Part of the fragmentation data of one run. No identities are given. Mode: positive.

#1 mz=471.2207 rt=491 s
mz,intensity
471.223,40
469.246,25
469.203,26
283.110,20
281.133,21
267.120,58
265.103,32
255.121,49
253.107,19
251.122,24
251.087,23
239.090,20
237.113,23
225.074,29
224.097,17
223.091,42
221.115,25
219.138,17
211.096,22
209.077,94
207.100,21
197.079,38
195.095,32
193.084,44
183.061,25
181.082,80
179.105,30
177.090,19
165.049,21
164.078,26
137.056,38
125.093,18
125.021,25
123.041,100
122.097,43
121.060,24

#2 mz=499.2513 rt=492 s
mz,intensity
499.256,19
497.273,28
497.243,21
367.173,21
325.163,16
313.160,15
311.147,22
309.170,21
309.130,20
295.151,31
281.135,18
269.134,17
267.122,37
255.120,45
253.103,31
251.124,25
239.123,25
237.111,43
235.132,28
223.094,22
221.116,19
211.091,15
209.079,32
197.078,29
195.100,68
193.082,22
183.063,18
181.083,96
179.104,19
179.069,21
163.072,19
139.072,20
137.055,30
123.042,100
122.096,31
121.062,18

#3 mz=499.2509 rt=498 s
mz,intensity
497.276,23
497.230,27
369.189,31
367.203,19
325.159,29
309.167,29
295.152,37
295.115,20
293.169,20
293.134,25
283.115,18
267.122,26
255.120,74
253.107,35
251.123,36
251.086,19
239.127,20
238.112,18
237.108,63
223.095,42
211.096,23
209.077,39
197.113,19
197.080,43
195.100,53
193.082,41
183.062,36
181.081,98
179.103,21
179.068,40
177.088,26
163.070,18
137.055,42
123.041,100
122.096,29
121.062,30

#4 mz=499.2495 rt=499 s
mz,intensity
499.256,17
497.273,31
497.241,31
369.187,29
313.157,18
307.152,16
295.152,18
295.114,17
283.114,17
279.157,17
267.118,29
255.119,44
253.142,18
253.104,17
251.123,26
251.083,15
239.122,15
239.089,23
237.109,78
223.093,30
221.113,17
209.077,28
207.099,15
197.079,24
195.097,41
193.082,24
183.062,18
181.083,66
179.103,29
179.069,22
177.087,24
165.052,18
164.082,23
137.056,53
123.041,100
122.095,26

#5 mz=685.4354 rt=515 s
mz,intensity
685.435,100
181.084,1

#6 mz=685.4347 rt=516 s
mz,intensity
685.435,100

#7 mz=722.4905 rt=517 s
mz,intensity
686.437,22
685.434,100
664.456,6
663.452,13
608.393,9
607.390,19
552.331,8
551.326,23
496.267,7
495.264,19
439.202,5

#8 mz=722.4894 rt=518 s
mz,intensity
686.438,20
685.433,100
663.453,6
608.392,5
607.387,12
552.328,5
551.327,14
496.267,5
495.264,10

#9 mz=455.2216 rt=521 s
mz,intensity
455.223,45
453.427,22
453.243,22
453.209,27
325.162,51
323.145,37
309.131,16
281.133,20
267.120,70
255.117,23
253.106,29
251.090,16
237.147,33
237.109,42
235.132,26
223.097,36
221.114,24
210.084,23
209.076,48
207.098,38
197.082,36
195.100,36
194.085,21
193.081,42
183.059,26
181.084,38
179.068,39
177.088,17
164.081,19
163.108,17
138.064,21
137.056,36
125.021,18
123.040,100
122.097,18
121.060,40

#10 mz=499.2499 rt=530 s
mz,intensity
497.270,42
369.187,29
351.172,20
295.151,66
281.103,24
279.117,25
269.137,23
267.119,35
255.116,69
254.142,22
253.140,24
253.104,25
251.157,26
251.125,38
239.091,34
237.108,61
235.132,57
223.093,55
221.116,32
209.080,35
197.080,38
195.097,88
193.080,25
183.063,35
182.087,20
181.083,74
179.103,25
179.066,27
177.088,22
165.050,24
164.080,20
153.050,20
137.056,59
123.041,100
122.096,40
121.060,37

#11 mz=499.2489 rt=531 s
mz,intensity
499.244,26
497.234,19
369.195,24
341.158,21
309.165,23
309.133,20
295.148,23
269.135,27
267.116,29
265.103,20
255.118,48
253.140,47
253.106,18
251.121,25
239.092,21
237.108,58
223.092,43
221.116,30
209.076,28
207.094,17
197.075,22
195.099,41
195.061,16
193.083,21
183.060,18
181.083,97
179.104,35
179.069,26
177.089,39
163.073,23
153.050,17
139.072,18
137.055,66
123.040,100
122.095,39
121.059,24

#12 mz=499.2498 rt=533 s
mz,intensity
499.255,17
497.272,24
497.230,28
369.185,15
367.176,16
325.168,15
323.143,15
309.169,19
307.157,14
295.151,29
283.117,14
281.135,16
267.118,17
265.108,14
255.117,55
253.139,15
251.126,30
237.108,41
235.128,28
223.094,22
209.077,38
197.112,15
197.079,32
195.100,54
193.085,28
191.069,17
183.062,25
181.083,53
179.103,30
179.069,32
165.050,18
163.070,14
137.057,29
123.040,100
122.096,16
121.062,18

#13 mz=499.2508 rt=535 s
mz,intensity
499.254,15
497.271,24
369.189,20
311.149,19
309.168,31
297.130,15
295.149,29
293.135,24
283.116,19
281.135,22
267.119,20
255.118,67
253.142,15
253.104,31
251.127,43
251.090,22
237.109,40
235.130,26
223.095,38
221.114,17
211.096,18
209.079,35
197.078,31
195.099,47
193.081,26
183.060,22
182.086,17
181.083,78
179.106,18
179.066,29
165.051,24
163.073,38
138.063,25
137.057,15
123.041,100
121.061,21

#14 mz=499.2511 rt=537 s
mz,intensity
499.250,29
497.269,32
353.188,21
309.166,44
309.130,25
307.151,19
295.152,52
283.115,24
279.153,19
267.119,30
255.121,49
253.105,29
251.124,29
251.091,18
237.108,52
235.129,36
223.093,35
221.114,24
211.091,19
209.078,36
197.079,47
195.099,71
193.083,27
191.064,17
183.063,38
181.082,100
179.105,32
179.067,35
177.089,23
165.050,19
163.072,21
139.073,22
137.056,67
123.041,84
122.098,30
121.061,27

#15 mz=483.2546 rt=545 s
mz,intensity
483.258,41
481.246,46
353.194,25
309.168,27
296.159,18
295.150,60
293.135,33
277.142,24
267.119,23
265.106,20
255.121,27
253.142,24
253.104,31
251.128,31
251.091,20
249.146,18
239.125,18
237.108,72
235.129,41
223.095,52
221.116,20
209.077,58
197.081,31
195.097,54
193.083,44
183.061,26
181.082,78
179.104,25
179.067,38
177.087,30
163.073,22
139.073,18
137.055,43
123.041,100
122.095,50
121.061,40

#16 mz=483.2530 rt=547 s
mz,intensity
483.259,37
481.238,29
351.179,18
325.163,14
309.165,23
295.150,37
293.171,14
293.132,14
281.135,17
279.158,14
279.121,17
277.139,25
265.103,14
255.120,25
251.124,24
251.089,16
239.125,16
239.090,14
237.110,68
235.129,26
223.092,39
221.116,20
209.079,43
197.077,24
195.099,38
193.083,36
181.083,60
179.104,16
179.066,29
177.088,18
165.051,17
163.072,16
137.056,41
123.041,100
122.097,23
121.061,19

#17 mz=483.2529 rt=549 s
mz,intensity
483.260,39
481.239,37
351.179,24
325.160,18
323.150,15
311.146,19
309.167,17
297.131,17
295.154,39
293.170,16
293.135,21
279.155,15
277.141,20
267.119,21
255.121,30
253.136,16
251.124,21
237.109,69
235.130,35
223.094,46
221.115,23
209.077,23
197.075,26
195.097,33
193.084,24
183.063,17
181.082,60
179.103,28
179.069,32
177.086,17
165.054,20
164.077,17
137.056,32
123.041,100
122.095,24
121.062,35

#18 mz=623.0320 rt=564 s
mz,intensity
623.033,100
558.015,30
541.010,10
540.005,88
478.972,4
477.991,32
475.997,22
457.983,6
455.988,14
415.974,17
413.975,14
395.971,5
393.972,21
391.969,4
373.962,6
371.967,5
353.955,4
351.955,8
331.954,10
329.957,4
291.939,5
289.944,6
287.952,4
179.070,4
137.059,5

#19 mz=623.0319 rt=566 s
mz,intensity
623.031,100
559.023,5
558.015,30
541.009,9
540.006,76
477.990,30
475.995,13
457.979,4
455.988,9
415.973,15
413.980,10
395.965,4
393.970,16
351.957,5
331.952,7
323.146,4
292.919,4
289.942,8
287.947,5
269.939,4
209.081,4
97.065,4

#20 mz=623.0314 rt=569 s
mz,intensity
623.031,100
558.018,27
541.009,8
540.005,81
477.991,32
475.993,19
455.985,12
415.975,13
414.961,5
413.975,11
393.969,16
351.963,6
331.957,8
289.945,5
269.933,4

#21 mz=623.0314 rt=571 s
mz,intensity
623.030,100
558.017,30
541.010,6
540.005,89
477.990,36
475.993,22
455.987,18
433.982,4
415.976,11
413.979,15
393.970,20
353.956,4
351.962,4
331.953,12
289.946,5
287.946,6

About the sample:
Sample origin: Mycochaetophora gentianae
Instrument: impact HD
Preparation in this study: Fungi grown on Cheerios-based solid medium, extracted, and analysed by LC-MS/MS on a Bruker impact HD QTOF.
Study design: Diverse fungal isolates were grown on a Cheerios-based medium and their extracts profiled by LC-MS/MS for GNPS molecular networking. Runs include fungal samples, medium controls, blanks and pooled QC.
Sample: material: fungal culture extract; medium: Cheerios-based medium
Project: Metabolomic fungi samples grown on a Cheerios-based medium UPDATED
